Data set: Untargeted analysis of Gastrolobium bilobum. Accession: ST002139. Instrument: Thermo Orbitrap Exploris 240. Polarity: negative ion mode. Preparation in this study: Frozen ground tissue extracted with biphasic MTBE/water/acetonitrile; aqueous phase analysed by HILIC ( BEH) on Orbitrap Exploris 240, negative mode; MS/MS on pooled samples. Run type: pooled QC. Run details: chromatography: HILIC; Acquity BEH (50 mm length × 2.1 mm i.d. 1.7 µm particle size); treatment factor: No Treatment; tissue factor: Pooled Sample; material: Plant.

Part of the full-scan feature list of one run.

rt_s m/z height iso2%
34 367.1529 3.4e4 -
34 502.1988 3.2e4 -
34 478.0846 3.0e4 -
34 265.1479 3.0e4 -
35 545.0914 1.4e5 -
35 595.0397 6.2e4 -
35 147.0663 5.2e4 -
35 53.1234 4.5e4 -
35 60.0115 2.9e4 -
35 215.0925 8.4e4 -
35 246.0596 6.6e4 -
35 562.0814 6.3e4 -
35 390.8702 3.5e4 -
35 215.0141 3.2e4 -
35 261.0072 1.3e5 -
35 216.0125 1.2e5 -
35 223.0463 9.0e4 -
35 609.1463 6.9e4 -
35 513.0808 6.1e4 -
35 517.2290 4.3e4 -
35 519.2440 3.7e4 -
35 289.0364 3.7e4 -
35 547.2758 2.9e4 -
35 325.0929 9.7e4 -
35 271.9630 7.0e4 -
35 231.9605 5.4e4 -
35 199.0225 3.7e4 -
35 272.9711 3.1e4 -
36 291.0334 1.1e5 -
36 275.0708 6.4e4 -
36 323.0621 4.7e4 -
36 201.0769 3.9e4 -
36 535.0622 3.1e4 -
36 240.0361 1.9e5 -
36 177.0404 1.1e5 -
36 281.0626 6.1e4 -
36 358.1010 5.6e4 -
36 512.2041 7.0e4 -
36 311.0986 3.9e4 -
36 108.0455 3.1e4 -
